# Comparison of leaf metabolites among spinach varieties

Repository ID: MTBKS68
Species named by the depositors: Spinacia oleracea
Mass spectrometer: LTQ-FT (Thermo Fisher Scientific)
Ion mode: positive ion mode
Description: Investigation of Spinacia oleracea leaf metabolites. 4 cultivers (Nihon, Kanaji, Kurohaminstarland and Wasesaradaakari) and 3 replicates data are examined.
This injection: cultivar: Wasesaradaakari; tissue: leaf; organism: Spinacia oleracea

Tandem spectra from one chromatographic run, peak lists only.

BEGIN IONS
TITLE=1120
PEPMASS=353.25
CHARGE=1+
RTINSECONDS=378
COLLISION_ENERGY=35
335.33 21
325.39 14
312.59 19
308.15 35
307.12 49
305.25 10
293.12 17
289.99 7
263.03 17
261.96 8
249.48 12
236.16 100
234.98 55
231.11 16
219.74 5
191.36 4
177.14 20
175.25 7
END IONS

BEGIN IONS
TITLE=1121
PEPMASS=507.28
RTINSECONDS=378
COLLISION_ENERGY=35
389.75 100
272.96 84
END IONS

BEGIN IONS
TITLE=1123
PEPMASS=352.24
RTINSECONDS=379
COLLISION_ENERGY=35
306.10 30
235.17 100
223.07 5
118.31 6
END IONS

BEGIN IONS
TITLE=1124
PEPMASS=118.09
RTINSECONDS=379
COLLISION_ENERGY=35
118.34 8
59.31 100
58.37 79
END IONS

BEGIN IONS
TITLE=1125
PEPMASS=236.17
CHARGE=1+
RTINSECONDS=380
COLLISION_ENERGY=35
133.24 5
132.23 5
119.22 52
118.22 100
86.27 39
END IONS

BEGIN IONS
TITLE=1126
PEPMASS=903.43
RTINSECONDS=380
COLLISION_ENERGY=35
609.44 100
END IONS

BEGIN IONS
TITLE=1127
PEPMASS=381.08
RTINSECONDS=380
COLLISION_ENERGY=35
312.99 100
311.92 55
290.67 12
219.13 61
201.15 73
END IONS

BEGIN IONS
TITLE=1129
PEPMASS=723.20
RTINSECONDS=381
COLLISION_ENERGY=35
686.79 21
680.88 7
659.79 21
560.74 14
555.02 11
464.92 17
456.17 8
440.70 66
388.26 100
377.87 56
350.91 22
END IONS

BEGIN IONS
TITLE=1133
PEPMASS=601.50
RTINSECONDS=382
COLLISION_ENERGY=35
583.09 100
END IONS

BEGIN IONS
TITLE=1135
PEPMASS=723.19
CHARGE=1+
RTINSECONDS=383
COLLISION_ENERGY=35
440.95 100
350.79 32
END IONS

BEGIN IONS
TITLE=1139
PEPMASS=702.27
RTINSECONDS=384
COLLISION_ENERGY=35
540.22 100
511.08 12
END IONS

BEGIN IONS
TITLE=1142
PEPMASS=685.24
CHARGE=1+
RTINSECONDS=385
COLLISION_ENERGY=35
616.79 100
324.50 54
END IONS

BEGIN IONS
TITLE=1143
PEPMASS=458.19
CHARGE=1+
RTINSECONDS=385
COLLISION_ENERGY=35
441.35 84
440.54 81
439.46 21
396.44 87
134.23 100
END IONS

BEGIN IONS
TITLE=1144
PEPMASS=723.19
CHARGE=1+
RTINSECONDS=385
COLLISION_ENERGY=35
440.97 100
366.31 95
339.90 61
END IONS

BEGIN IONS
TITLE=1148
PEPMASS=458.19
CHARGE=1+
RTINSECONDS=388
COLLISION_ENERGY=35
440.58 100
439.94 32
400.34 22
323.56 70
277.52 28
163.11 32
133.99 57
END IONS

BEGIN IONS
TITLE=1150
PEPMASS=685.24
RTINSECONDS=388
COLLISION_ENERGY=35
486.34 100
END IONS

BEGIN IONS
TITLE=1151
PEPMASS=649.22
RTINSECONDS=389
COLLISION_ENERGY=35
621.28 32
486.74 60
324.97 100
END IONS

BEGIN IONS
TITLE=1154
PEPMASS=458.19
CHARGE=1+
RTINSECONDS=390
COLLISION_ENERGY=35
400.33 63
373.18 33
296.06 100
277.72 55
163.14 42
145.26 51
134.28 87
END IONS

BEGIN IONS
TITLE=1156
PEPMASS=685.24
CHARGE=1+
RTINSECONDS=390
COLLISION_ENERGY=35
343.86 60
342.46 100
END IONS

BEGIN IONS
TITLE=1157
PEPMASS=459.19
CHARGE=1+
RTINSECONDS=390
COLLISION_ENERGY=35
402.99 83
229.28 57
179.25 100
135.53 78
END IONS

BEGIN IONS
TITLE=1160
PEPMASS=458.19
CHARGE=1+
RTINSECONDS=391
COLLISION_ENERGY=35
295.84 62
263.30 100
175.31 46
134.35 73
END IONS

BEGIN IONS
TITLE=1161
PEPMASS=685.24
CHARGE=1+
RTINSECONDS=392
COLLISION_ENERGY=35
432.84 100
326.31 25
325.11 31
END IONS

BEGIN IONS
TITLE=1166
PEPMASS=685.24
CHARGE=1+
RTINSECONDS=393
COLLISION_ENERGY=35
433.05 80
429.23 100
END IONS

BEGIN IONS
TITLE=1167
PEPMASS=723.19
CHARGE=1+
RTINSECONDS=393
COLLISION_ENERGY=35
501.42 34
440.95 100
END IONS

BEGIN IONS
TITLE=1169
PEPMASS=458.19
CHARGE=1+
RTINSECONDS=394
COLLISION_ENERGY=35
413.25 19
395.13 100
368.07 33
295.53 24
159.15 36
134.27 9
END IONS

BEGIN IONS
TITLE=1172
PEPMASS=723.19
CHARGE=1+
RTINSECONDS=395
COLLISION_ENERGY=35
560.95 11
440.76 100
381.07 31
343.09 14
END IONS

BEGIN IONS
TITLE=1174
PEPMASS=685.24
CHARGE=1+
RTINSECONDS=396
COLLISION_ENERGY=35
657.48 46
522.97 34
429.06 100
283.19 20
END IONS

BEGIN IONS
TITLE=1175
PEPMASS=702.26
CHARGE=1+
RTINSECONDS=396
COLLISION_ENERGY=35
571.35 100
565.08 31
END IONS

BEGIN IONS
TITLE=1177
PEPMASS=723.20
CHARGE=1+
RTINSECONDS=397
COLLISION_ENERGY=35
706.72 36
705.04 25
691.54 39
542.91 29
440.87 100
END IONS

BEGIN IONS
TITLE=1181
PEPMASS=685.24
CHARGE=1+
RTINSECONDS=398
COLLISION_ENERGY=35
473.38 60
429.91 81
341.12 100
326.47 39
325.07 38
299.23 39
222.04 34
END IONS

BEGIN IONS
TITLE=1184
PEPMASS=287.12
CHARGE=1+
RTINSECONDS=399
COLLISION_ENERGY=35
269.21 8
241.13 8
197.12 16
186.13 100
169.22 5
168.22 14
END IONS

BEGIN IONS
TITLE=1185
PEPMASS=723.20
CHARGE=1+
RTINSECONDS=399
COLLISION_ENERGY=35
470.92 57
440.98 100
332.74 24
END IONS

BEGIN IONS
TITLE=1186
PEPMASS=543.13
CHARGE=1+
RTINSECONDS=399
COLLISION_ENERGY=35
381.06 100
363.14 49
END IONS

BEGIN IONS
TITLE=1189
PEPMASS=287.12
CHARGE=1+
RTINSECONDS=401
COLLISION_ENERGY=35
269.19 6
241.15 5
197.12 18
186.10 100
169.25 4
168.22 13
END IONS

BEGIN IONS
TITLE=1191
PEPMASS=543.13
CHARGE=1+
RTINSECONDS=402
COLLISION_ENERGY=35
381.15 100
363.13 53
END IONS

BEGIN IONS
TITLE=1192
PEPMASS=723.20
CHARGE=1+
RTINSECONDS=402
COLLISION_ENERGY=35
664.18 21
561.87 7
543.02 88
441.14 100
423.22 31
422.18 16
350.79 5
305.04 9
END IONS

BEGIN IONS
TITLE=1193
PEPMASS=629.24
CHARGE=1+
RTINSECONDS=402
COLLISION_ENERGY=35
610.90 22
583.00 59
566.11 32
505.95 62
467.73 32
467.08 85
458.12 80
449.41 100
287.18 55
284.31 21
END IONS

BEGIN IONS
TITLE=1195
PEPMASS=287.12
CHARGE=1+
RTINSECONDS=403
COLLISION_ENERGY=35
269.13 7
241.21 7
197.13 18
186.09 100
169.24 5
168.17 11
END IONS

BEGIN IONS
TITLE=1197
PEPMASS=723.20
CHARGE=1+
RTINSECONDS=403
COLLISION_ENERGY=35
705.00 7
679.98 24
661.45 8
570.34 12
543.02 100
495.19 15
441.03 62
423.04 10
386.13 27
350.88 10
320.96 18
243.14 23
END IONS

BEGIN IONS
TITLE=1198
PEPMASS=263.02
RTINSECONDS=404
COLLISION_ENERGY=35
245.16 100
244.18 5
228.13 25
227.23 28
217.12 72
199.03 5
172.12 5
148.24 10
147.14 20
145.23 52
130.32 19
129.35 4
118.20 11
102.28 6
END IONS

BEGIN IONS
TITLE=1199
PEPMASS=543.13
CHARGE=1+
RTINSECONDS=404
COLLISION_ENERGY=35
381.06 100
363.03 46
END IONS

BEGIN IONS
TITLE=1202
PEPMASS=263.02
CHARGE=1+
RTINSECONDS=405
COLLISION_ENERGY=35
245.94 4
245.10 100
228.01 37
227.13 29
217.17 82
199.21 9
185.15 5
148.34 18
147.44 7
145.24 35
130.26 16
118.22 13
102.36 5
END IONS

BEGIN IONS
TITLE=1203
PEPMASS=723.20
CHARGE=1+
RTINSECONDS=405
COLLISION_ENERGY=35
705.29 8
679.78 6
554.32 78
543.19 93
501.23 100
470.31 26
440.94 60
422.86 16
404.54 26
351.08 20
320.88 37
261.11 27
END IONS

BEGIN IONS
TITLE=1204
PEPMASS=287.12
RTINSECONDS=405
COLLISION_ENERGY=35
269.21 9
241.12 7
197.11 17
186.13 100
169.21 4
168.13 14
END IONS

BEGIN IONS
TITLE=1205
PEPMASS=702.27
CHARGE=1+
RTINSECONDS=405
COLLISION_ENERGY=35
684.16 25
659.39 47
613.41 35
479.14 100
454.96 33
END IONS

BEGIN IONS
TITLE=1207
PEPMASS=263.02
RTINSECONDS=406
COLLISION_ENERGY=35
245.03 100
228.14 22
227.21 20
217.14 81
209.90 5
199.10 9
148.33 18
147.37 5
145.25 8
130.14 23
88.36 6
END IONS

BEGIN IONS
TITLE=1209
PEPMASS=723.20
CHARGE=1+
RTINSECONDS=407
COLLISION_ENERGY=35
705.72 33
673.31 14
666.43 23
634.56 6
611.11 32
601.94 9
590.52 14
582.94 11
559.29 21
555.40 12
513.15 5
440.95 100
380.89 17
366.08 11
263.27 10
END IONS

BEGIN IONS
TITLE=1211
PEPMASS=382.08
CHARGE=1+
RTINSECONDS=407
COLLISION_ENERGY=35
313.98 100
312.91 6
END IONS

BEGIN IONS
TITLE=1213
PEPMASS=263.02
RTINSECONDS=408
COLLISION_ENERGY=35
245.12 100
228.13 28
227.11 20
217.17 70
199.12 7
148.09 14
145.30 7
134.16 5
130.15 9
END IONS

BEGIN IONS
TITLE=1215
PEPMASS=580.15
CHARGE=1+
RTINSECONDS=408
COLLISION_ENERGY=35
368.22 6
367.21 15
238.12 100
220.94 5
202.19 5
184.05 5
END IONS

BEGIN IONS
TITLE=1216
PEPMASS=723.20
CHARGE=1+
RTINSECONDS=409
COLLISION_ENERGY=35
705.13 100
678.91 8
647.87 11
615.08 31
561.15 20
513.02 87
484.20 67
429.07 22
415.29 7
369.28 6
363.23 13
END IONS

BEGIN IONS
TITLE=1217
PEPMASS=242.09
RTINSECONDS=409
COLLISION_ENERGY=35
224.99 43
223.99 100
207.16 9
206.49 13
198.27 5
188.98 15
END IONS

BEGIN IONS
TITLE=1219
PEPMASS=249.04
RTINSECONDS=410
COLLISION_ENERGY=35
240.20 9
232.19 9
231.39 50
230.13 17
217.31 4
186.47 5
175.39 4
173.00 100
170.08 7
148.19 4
134.03 4
118.28 5
117.08 14
115.40 9
114.58 14
101.24 14
END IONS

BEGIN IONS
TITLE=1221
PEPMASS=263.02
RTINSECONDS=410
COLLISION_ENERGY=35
246.12 5
245.05 100
228.05 21
227.03 25
217.16 43
198.91 5
148.26 9
134.00 4
130.12 12
END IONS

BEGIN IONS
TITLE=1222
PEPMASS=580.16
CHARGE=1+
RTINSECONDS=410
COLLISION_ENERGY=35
547.34 11
368.23 8
367.36 21
238.09 100
220.93 6
202.17 7
195.24 5
END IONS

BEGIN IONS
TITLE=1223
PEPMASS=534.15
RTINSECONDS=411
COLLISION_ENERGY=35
414.09 8
358.02 42
238.12 6
196.13 100
150.25 5
END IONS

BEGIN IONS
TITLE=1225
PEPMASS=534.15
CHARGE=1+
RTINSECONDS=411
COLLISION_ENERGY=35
414.07 8
358.18 46
238.16 7
196.15 100
150.21 4
END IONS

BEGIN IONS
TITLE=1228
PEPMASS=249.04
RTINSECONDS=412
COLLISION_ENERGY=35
240.30 22
232.18 49
231.19 100
230.15 25
221.11 6
219.23 20
213.04 15
212.09 23
207.23 16
203.05 14
185.24 11
173.11 85
120.30 9
117.08 6
115.30 18
114.67 16
102.23 6
END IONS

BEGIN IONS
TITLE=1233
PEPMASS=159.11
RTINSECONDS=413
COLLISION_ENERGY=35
141.22 100
131.26 21
129.89 11
127.25 35
109.14 6
103.27 16
70.31 13
END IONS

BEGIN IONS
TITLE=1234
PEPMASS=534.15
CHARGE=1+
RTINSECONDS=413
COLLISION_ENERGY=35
414.16 11
358.09 47
238.11 8
196.12 100
END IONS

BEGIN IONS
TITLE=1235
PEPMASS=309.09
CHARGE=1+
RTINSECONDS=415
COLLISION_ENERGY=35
291.13 12
234.17 30
233.02 7
180.18 100
179.12 91
163.10 26
162.09 28
END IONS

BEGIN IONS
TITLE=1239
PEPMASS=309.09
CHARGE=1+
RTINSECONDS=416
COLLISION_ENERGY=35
291.09 9
234.17 25
233.11 10
180.13 100
179.11 94
163.09 33
162.10 31
END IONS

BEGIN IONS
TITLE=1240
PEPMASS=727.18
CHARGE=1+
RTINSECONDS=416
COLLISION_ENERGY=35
551.04 16
389.13 100
END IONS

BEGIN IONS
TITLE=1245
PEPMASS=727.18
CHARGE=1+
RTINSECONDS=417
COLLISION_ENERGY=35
551.09 16
389.08 100
END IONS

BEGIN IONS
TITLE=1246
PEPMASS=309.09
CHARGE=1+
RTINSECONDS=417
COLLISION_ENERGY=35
291.14 12
234.08 24
233.12 8
180.08 100
179.09 83
163.22 26
162.12 26
144.26 4
END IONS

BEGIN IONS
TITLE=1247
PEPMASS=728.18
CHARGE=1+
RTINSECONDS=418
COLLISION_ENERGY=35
552.11 19
551.08 12
390.13 88
389.14 100
END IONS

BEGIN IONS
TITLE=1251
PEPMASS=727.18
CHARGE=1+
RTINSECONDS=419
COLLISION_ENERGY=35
551.07 17
389.10 100
END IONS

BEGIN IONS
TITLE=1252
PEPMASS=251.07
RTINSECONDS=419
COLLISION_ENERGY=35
234.09 21
233.16 8
188.09 4
130.24 11
122.13 100
END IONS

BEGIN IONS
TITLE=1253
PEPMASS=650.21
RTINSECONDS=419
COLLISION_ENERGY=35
633.27 11
632.20 100
612.94 36
606.33 15
582.98 10
578.96 46
531.01 28
517.71 17
468.91 13
460.47 10
422.35 13
416.08 11
410.16 10
392.89 31
357.28 10
271.93 10
267.02 13
257.41 9
END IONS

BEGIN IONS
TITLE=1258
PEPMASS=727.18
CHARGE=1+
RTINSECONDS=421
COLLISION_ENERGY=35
551.05 16
389.12 100
END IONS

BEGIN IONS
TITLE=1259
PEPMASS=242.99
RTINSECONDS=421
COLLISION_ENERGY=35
225.14 74
224.27 8
220.40 12
197.11 100
185.93 6
178.19 6
177.07 32
168.18 10
140.19 8
109.16 6
END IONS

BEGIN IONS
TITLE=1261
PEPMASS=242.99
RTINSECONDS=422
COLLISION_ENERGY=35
225.09 87
220.12 8
215.27 9
197.11 100
186.29 9
177.14 17
176.14 5
161.08 5
109.37 8
END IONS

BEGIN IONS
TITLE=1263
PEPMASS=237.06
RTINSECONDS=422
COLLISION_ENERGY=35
219.17 5
204.82 35
187.10 7
186.45 4
166.24 4
87.25 57
86.28 100
END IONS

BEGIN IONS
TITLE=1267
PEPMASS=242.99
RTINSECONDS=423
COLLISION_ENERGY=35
225.11 76
206.94 5
198.06 5
197.13 100
196.51 20
178.08 19
177.25 15
168.23 6
165.19 5
139.96 15
127.45 4
109.32 6
END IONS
